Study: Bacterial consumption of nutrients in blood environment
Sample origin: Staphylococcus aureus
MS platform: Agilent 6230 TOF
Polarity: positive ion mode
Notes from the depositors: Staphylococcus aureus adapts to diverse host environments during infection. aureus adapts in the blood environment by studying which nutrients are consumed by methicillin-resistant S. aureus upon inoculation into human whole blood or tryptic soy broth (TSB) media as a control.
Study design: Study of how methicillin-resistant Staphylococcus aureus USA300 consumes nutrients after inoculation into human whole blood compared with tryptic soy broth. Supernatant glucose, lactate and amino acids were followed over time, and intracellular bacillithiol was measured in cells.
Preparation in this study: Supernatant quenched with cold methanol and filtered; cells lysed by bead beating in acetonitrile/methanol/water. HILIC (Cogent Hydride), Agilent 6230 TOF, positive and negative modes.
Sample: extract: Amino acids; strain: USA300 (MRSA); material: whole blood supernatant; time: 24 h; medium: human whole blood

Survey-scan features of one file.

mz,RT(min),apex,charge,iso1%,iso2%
133.088,0.90,1.4e5,-,-,-
133.119,0.90,6.7e4,-,-,-
604.451,0.90,4.0e4,-,-,-
504.331,0.90,3.9e4,1,43,-
546.340,0.92,7.6e4,-,-,-
547.357,0.93,5.9e4,-,-,-
377.328,0.95,3.8e4,1,28,-
391.290,0.97,2.3e7,1,33,-
520.439,0.97,6.0e5,-,-,-
595.495,0.97,2.9e5,1,42,-
299.262,0.97,2.4e5,1,21,-
577.483,0.97,2.2e5,1,41,-
317.272,0.97,1.8e5,1,21,-
593.480,0.97,1.7e5,1,40,-
597.504,0.97,1.6e5,1,38,-
591.463,0.97,1.4e5,-,-,-
575.466,0.97,1.4e5,1,41,-
269.104,0.97,9.9e4,1,20,-
612.520,0.97,7.4e4,-,-,-
592.476,0.97,6.0e4,-,-,-
616.468,0.97,6.0e4,-,-,-
614.524,0.97,6.0e4,-,-,-
495.403,0.97,5.1e4,-,-,-
315.258,0.97,4.9e4,-,-,-
447.349,0.97,4.7e4,1,35,-
261.149,0.97,4.5e4,-,-,-
610.503,0.97,4.3e4,-,-,-
558.466,0.97,4.1e4,-,-,-
521.435,0.98,3.9e5,1,29,26
620.496,0.98,1.7e5,1,29,9
469.392,0.98,1.5e5,1,35,-
535.401,0.98,1.4e5,1,36,-
579.497,0.98,1.3e5,-,-,-
519.404,0.98,1.2e5,-,-,-
537.416,0.98,1.0e5,1,36,-
281.251,0.98,1.0e5,-,-,-
539.432,0.98,9.8e4,1,41,-
491.373,0.98,9.5e4,-,-,-
467.376,0.98,8.5e4,1,37,-
517.387,0.98,8.3e4,1,36,-
473.330,0.98,7.3e4,1,31,-
465.366,0.98,7.2e4,1,38,-
589.448,0.98,7.0e4,1,43,-
573.447,0.98,5.8e4,-,-,-
565.444,0.98,4.5e4,1,41,-
451.373,0.98,4.4e4,-,-,-
515.394,0.98,4.3e4,-,-,-
547.429,0.98,3.9e4,-,-,-
331.196,1.00,2.1e6,1,23,3
363.177,1.00,8.7e5,1,22,4
269.230,1.00,8.2e5,1,22,4
149.024,1.00,4.2e5,1,9,-
421.220,1.00,3.1e5,1,38,-
492.330,1.00,2.5e5,-,-,-
251.050,1.00,1.8e5,1,12,-
303.236,1.00,1.6e5,1,24,-
309.093,1.00,1.1e5,1,17,-
725.339,1.00,1.1e5,1,44,-
423.232,1.00,1.1e5,1,25,-
559.399,1.00,6.6e4,-,-,-
531.379,1.00,6.1e4,-,-,-
557.385,1.00,5.6e4,-,-,-
461.341,1.00,5.4e4,-,-,-
503.338,1.00,5.3e4,-,-,-
509.390,1.00,5.3e4,-,-,-
443.406,1.00,5.2e4,-,-,-
463.350,1.00,5.2e4,-,-,-
641.331,1.00,4.1e4,-,-,-
279.163,1.02,4.0e6,1,18,2
167.036,1.02,2.0e5,1,9,-
283.269,1.02,1.0e5,-,-,-
429.373,1.02,9.0e4,-,-,-
337.210,1.02,7.2e4,-,-,-
320.195,1.02,6.1e4,-,-,-
430.380,1.02,4.6e4,-,-,-
295.230,1.02,4.4e4,-,-,-
376.265,1.03,1.8e6,-,-,-
436.322,1.03,9.1e5,1,30,-
563.432,1.03,2.2e5,1,35,-
615.466,1.03,1.4e5,-,-,-
561.419,1.03,1.2e5,-,-,-
489.358,1.03,9.1e4,1,35,-
487.354,1.03,8.2e4,1,33,-
239.170,1.03,7.7e4,-,-,-
378.272,1.03,7.3e4,-,-,-
297.249,1.03,7.0e4,-,-,-
250.123,1.03,5.4e4,-,-,-
631.448,1.03,5.2e4,1,42,-
579.410,1.03,4.6e4,-,-,-
305.252,1.03,4.3e4,-,-,-
543.410,1.03,4.1e4,1,46,97
619.493,1.05,4.4e5,-,-,-
617.477,1.05,3.5e5,1,41,-
751.513,1.05,1.5e5,1,49,-
635.470,1.05,1.2e5,1,40,22
633.459,1.05,1.1e5,1,40,-
395.295,1.05,7.9e4,-,-,-
676.527,1.05,5.4e4,1,51,-
105.043,1.07,1.5e6,1,6,-
122.059,1.07,1.4e6,1,6,-
454.297,1.07,9.6e5,1,29,5
413.271,1.07,9.4e5,-,-,-
803.545,1.07,8.3e5,1,53,15
471.313,1.07,4.7e5,1,30,-
429.245,1.07,3.7e5,1,28,-
404.205,1.07,1.4e5,-,-,-
121.016,1.07,7.1e4,-,-,-
348.292,1.07,5.8e4,-,-,-
312.166,1.07,4.3e4,-,-,-
819.520,1.07,4.1e4,1,56,-
64.016,1.08,8.4e5,1,2,-
81.031,1.08,5.1e5,1,4,-
585.274,1.08,3.6e5,1,37,-
139.074,1.08,3.3e5,1,8,-
163.086,1.08,2.8e5,1,9,-
79.990,1.08,2.7e5,-,-,-
146.069,1.08,2.1e5,-,-,-
97.005,1.08,1.7e5,-,-,-
180.102,1.08,1.3e5,-,-,-
326.309,1.08,1.2e5,-,-,-
324.294,1.08,9.0e4,1,29,-
138.034,1.08,8.5e4,-,-,-
743.454,1.08,7.1e4,1,54,-
426.186,1.08,6.0e4,-,-,-
328.314,1.08,5.1e4,-,-,-
422.307,1.10,1.6e6,1,29,5
377.268,1.10,4.5e5,-,-,-
286.148,1.10,3.6e5,-,-,-
408.295,1.10,8.8e4,-,-,-
398.246,1.12,3.1e6,1,26,4
393.294,1.12,1.9e6,-,-,-
773.495,1.12,7.6e5,1,47,13
394.292,1.12,5.4e5,-,-,-
139.112,1.12,1.7e5,-,-,-
449.355,1.12,1.3e5,-,-,-
267.180,1.12,1.3e5,-,-,-
421.324,1.12,1.3e5,-,-,-
789.473,1.12,1.3e5,1,47,-
415.224,1.12,1.3e5,1,40,-
768.539,1.12,9.5e4,1,51,-
199.178,1.12,7.7e4,-,-,-
264.096,1.12,5.1e4,-,-,-
351.220,1.12,5.0e4,-,-,-
313.243,1.12,4.4e4,-,-,-
355.284,1.12,3.8e4,-,-,-
505.416,1.13,2.9e6,1,35,6
353.229,1.13,2.5e5,-,-,-
435.255,1.13,1.2e5,-,-,-
223.087,1.13,9.7e4,-,-,-
209.187,1.13,5.3e4,-,-,-
396.326,1.13,4.8e4,-,-,-
329.237,1.13,4.7e4,-,-,-
217.184,1.13,3.8e4,-,-,-
369.356,1.15,2.3e5,1,30,6
208.100,1.15,1.9e5,1,16,-
404.212,1.15,1.3e5,-,-,-
206.087,1.15,9.3e4,-,-,-
249.209,1.15,8.0e4,-,-,-
584.267,1.15,7.8e4,-,-,-
247.113,1.15,7.2e4,-,-,-
425.146,1.15,6.5e4,-,-,-
307.251,1.15,4.4e4,-,-,-
450.327,1.17,2.2e5,1,30,-
317.140,1.17,1.4e5,1,17,-
432.312,1.17,7.8e4,1,33,-
357.280,1.17,6.1e4,-,-,-
633.262,1.17,4.5e4,-,-,-
229.139,1.18,1.5e5,-,-,-
593.337,1.18,1.5e5,1,39,-
595.352,1.18,1.4e5,1,40,-
347.165,1.18,1.4e5,1,22,-
289.069,1.18,1.1e5,-,-,-
183.087,1.18,1.1e5,-,-,-
339.123,1.18,1.0e5,-,-,-
333.151,1.18,7.5e4,1,25,-
355.102,1.18,6.4e4,-,-,-
415.300,1.18,5.9e4,-,-,-
371.245,1.18,5.7e4,-,-,-
222.117,1.18,4.2e4,-,-,-
202.147,1.18,4.0e4,-,-,-
473.108,1.20,1.1e5,1,25,18
122.095,1.22,6.3e5,-,-,-
88.076,1.22,5.5e5,-,-,-
295.291,1.22,3.7e5,-,-,-
160.134,1.22,2.7e5,-,-,-
143.119,1.22,2.3e5,1,10,-
471.110,1.22,1.7e5,-,-,-
178.126,1.22,7.4e4,-,-,-
83.061,1.22,6.5e4,-,-,-
109.101,1.22,6.1e4,-,-,-
162.148,1.22,6.0e4,-,-,-
123.092,1.22,5.9e4,-,-,-
103.093,1.22,5.3e4,-,-,-
177.150,1.22,5.0e4,-,-,-
57.070,1.22,4.6e4,-,-,-
516.247,1.23,2.3e5,1,41,9
120.107,1.23,1.6e5,-,-,-
271.192,1.23,7.1e4,-,-,-
60.046,1.25,5.2e6,-,-,-
118.088,1.25,2.4e6,-,-,-
792.606,1.25,1.3e5,1,55,17
113.096,1.25,8.2e4,-,-,-
371.147,1.25,7.9e4,-,-,-
110.097,1.25,5.5e4,-,-,-
152.072,1.27,1.9e5,-,-,-
440.135,1.27,1.8e5,1,21,-
145.123,1.27,1.1e5,-,-,-
456.109,1.27,1.0e5,1,21,-
174.116,1.27,9.2e4,-,-,-
127.112,1.27,8.7e4,-,-,-
418.157,1.27,7.2e4,-,-,-
160.098,1.28,1.4e5,-,-,-
183.082,1.28,1.3e5,-,-,-
192.070,1.28,1.0e5,-,-,-
399.128,1.28,6.0e4,-,-,-
218.143,1.28,4.2e4,-,-,-
149.086,1.30,1.2e5,1,12,-
303.080,1.30,8.6e4,1,17,-
265.124,1.30,7.0e4,-,-,-
204.093,1.30,5.7e4,-,-,-
394.271,1.30,4.6e4,-,-,-
173.091,1.30,4.3e4,-,-,-
220.121,1.32,3.9e5,1,12,-
467.179,1.32,1.6e5,1,24,7
287.105,1.32,1.3e5,1,17,-
132.066,1.32,9.6e4,-,-,-
483.154,1.32,9.4e4,1,26,-
385.223,1.32,5.7e4,-,-,-
445.199,1.32,5.6e4,-,-,-
242.104,1.32,4.5e4,-,-,-
177.054,1.32,4.0e4,-,-,-
55.053,1.32,3.9e4,-,-,-
538.341,1.32,3.9e4,1,55,-
111.117,1.33,7.9e5,1,9,-
170.156,1.33,2.3e5,-,-,-
187.171,1.33,1.3e5,-,-,-
69.070,1.33,1.1e5,-,-,-
366.063,1.33,6.7e4,-,-,-
537.397,1.33,5.5e4,-,-,-
127.051,1.33,4.0e4,-,-,-
131.061,1.35,6.2e4,-,-,-
130.051,1.37,1.1e6,-,-,-
188.094,1.37,6.6e5,1,10,-
171.079,1.37,2.9e5,-,-,-
389.255,1.37,1.3e5,-,-,-
245.132,1.37,1.0e5,1,19,-
190.109,1.37,7.7e4,-,-,-
425.316,1.37,4.4e4,-,-,-
84.045,1.37,4.1e4,-,-,-
123.063,1.37,3.8e4,-,-,-
295.291,1.38,3.8e5,1,18,34
211.147,1.38,2.2e5,1,15,-
251.189,1.38,9.0e4,-,-,-
123.097,1.38,5.3e4,-,-,-
309.231,1.38,5.1e4,-,-,-
252.178,1.38,4.2e4,-,-,-
119.106,1.40,1.5e6,-,-,-
105.090,1.40,7.5e5,-,-,-
147.104,1.40,1.8e5,-,-,-
146.118,1.40,1.8e5,-,-,-
133.118,1.40,1.1e5,-,-,-
229.111,1.40,8.6e4,-,-,-
148.131,1.40,8.4e4,-,-,-
107.106,1.40,7.7e4,-,-,-
135.105,1.40,6.4e4,-,-,-
215.129,1.40,6.3e4,-,-,-
269.190,1.40,5.2e4,1,20,-
59.050,1.42,1.2e7,-,-,-
117.091,1.42,7.8e6,-,-,-
100.077,1.42,1.9e6,-,-,-
102.092,1.42,7.5e5,-,-,-
84.081,1.42,6.5e5,1,7,-
75.044,1.42,3.1e5,1,5,-
133.087,1.42,2.3e5,-,-,-
89.061,1.42,2.0e5,-,-,-
75.079,1.42,1.3e5,-,-,-
121.120,1.42,1.2e5,-,-,-
73.065,1.42,9.5e4,-,-,-
116.106,1.42,6.8e4,-,-,-
131.106,1.43,8.6e4,-,-,-
116.070,1.43,5.9e4,-,-,-
666.689,1.45,4.3e4,1,49,-
537.538,1.47,4.1e4,1,42,-
259.098,1.47,4.1e4,-,-,-
269.104,1.47,3.8e4,-,-,-
129.121,1.48,3.0e5,-,-,-
197.131,1.48,1.5e5,1,14,-
195.092,1.48,1.4e5,-,-,-
255.174,1.48,3.9e4,1,27,-
588.458,1.50,6.4e4,1,43,13
192.035,1.52,1.1e5,-,-,-
605.145,1.52,6.8e4,1,25,-
505.340,1.52,5.1e4,-,-,-
440.216,1.52,5.1e4,-,-,-
478.313,1.52,5.1e4,1,38,-
496.306,1.52,4.2e4,1,33,-
367.243,1.53,6.8e5,1,26,4
426.362,1.53,2.9e5,1,28,-
389.255,1.53,1.7e5,1,22,-
273.171,1.53,1.5e5,1,18,-
428.376,1.53,1.1e5,-,-,-
447.298,1.53,1.1e5,-,-,-
261.129,1.53,8.1e4,1,18,-
448.340,1.53,7.5e4,1,30,-
411.050,1.53,7.3e4,1,35,23
131.055,1.53,5.3e4,-,-,-
123.093,1.53,4.7e4,-,-,-
368.428,1.53,4.5e4,-,-,-
130.160,1.55,1.2e7,1,10,-
171.187,1.55,6.9e5,-,-,-
188.203,1.55,2.4e5,1,13,-
331.213,1.55,2.0e5,1,18,-
400.346,1.55,1.4e5,1,27,-
328.289,1.55,1.1e5,1,22,-
424.347,1.55,7.8e4,-,-,-
229.106,1.55,7.6e4,-,-,-
157.028,1.57,1.2e6,1,4,-
98.984,1.57,9.0e5,-,-,-
144.983,1.57,3.5e5,1,5,44
186.224,1.57,1.7e5,1,14,-
415.046,1.57,1.4e5,1,20,61
159.044,1.57,1.2e5,-,-,-
140.011,1.57,1.0e5,-,-,-
549.082,1.57,8.5e4,1,21,21
217.089,1.57,7.3e4,-,-,-
203.074,1.57,5.7e4,-,-,-
202.219,1.57,4.8e4,-,-,-
131.962,1.57,4.8e4,-,-,-
272.261,1.57,4.5e4,-,-,-
215.071,1.58,2.1e5,1,8,-
198.055,1.58,1.9e5,1,7,-
186.059,1.58,4.8e4,-,-,-
358.984,1.58,3.9e4,1,18,63
145.021,1.60,9.2e4,-,-,-
181.039,1.60,4.9e4,-,-,-
200.072,1.60,4.7e4,-,-,-
55.029,1.60,4.0e4,-,-,-
114.091,1.62,1.2e6,-,-,-
172.134,1.62,3.4e5,1,11,-
155.119,1.62,2.2e5,1,12,-
129.102,1.62,1.9e5,-,-,-
75.096,1.62,1.0e5,-,-,-
172.184,1.62,9.5e4,-,-,-
227.178,1.62,9.2e4,-,-,-
132.100,1.62,5.6e4,-,-,-
104.070,1.63,3.0e5,-,-,-
197.131,1.63,1.4e5,-,-,-
106.090,1.63,8.7e4,-,-,-
87.056,1.63,7.5e4,-,-,-
74.060,1.63,6.8e4,-,-,-
384.152,1.63,4.4e4,-,-,-
228.136,1.65,4.0e4,-,-,-
74.096,1.67,1.7e6,-,-,-
195.091,1.67,1.5e5,1,12,-
115.121,1.67,1.3e5,-,-,-
75.089,1.67,1.1e5,-,-,-
189.089,1.67,8.2e4,-,-,-
132.136,1.67,5.7e4,-,-,-
101.073,1.68,8.2e5,-,-,-
466.115,1.70,4.8e4,-,-,-
455.217,1.72,1.9e5,1,25,7
409.187,1.72,1.2e5,1,27,23
353.125,1.72,1.0e5,1,21,21
249.093,1.72,9.9e4,1,12,6
169.037,1.72,9.3e4,-,-,-
227.101,1.72,7.3e4,-,-,-
109.075,1.72,6.6e4,-,-,-
410.052,1.72,4.0e4,-,-,-
367.231,1.78,1.6e5,1,27,-
103.060,1.82,1.1e5,-,-,-
484.250,1.82,4.6e4,1,32,-
186.213,1.82,3.9e4,1,14,-
189.079,1.85,5.4e4,-,-,-
395.074,1.85,4.0e4,-,-,-
105.082,1.88,8.3e4,-,-,-
338.338,1.88,7.2e4,-,-,-
296.015,1.88,4.3e4,-,-,-
356.139,1.88,4.1e4,-,-,-
217.089,1.90,4.3e4,-,-,-
539.207,1.92,7.8e4,1,27,-
60.039,1.93,1.6e6,-,-,-
118.079,1.93,7.6e5,-,-,-
157.019,1.93,5.8e5,-,-,-
98.976,1.93,3.9e5,-,-,-
455.212,1.93,2.0e5,1,23,-
409.177,1.93,1.4e5,1,25,-
353.115,1.93,1.3e5,1,23,20
105.036,1.93,9.6e4,-,-,-
88.068,1.93,6.0e4,-,-,-
84.073,1.93,5.6e4,-,-,-
64.008,1.93,5.0e4,-,-,-
133.088,1.93,4.4e4,-,-,-
140.003,1.93,3.8e4,-,-,-
100.070,1.95,8.9e5,-,-,-
122.048,1.95,1.4e5,-,-,-
134.108,1.97,4.6e4,-,-,-
160.106,1.98,1.1e5,-,-,-
135.071,1.98,6.7e4,-,-,-
235.025,2.03,4.5e4,-,-,-
273.086,2.10,1.0e6,1,15,-
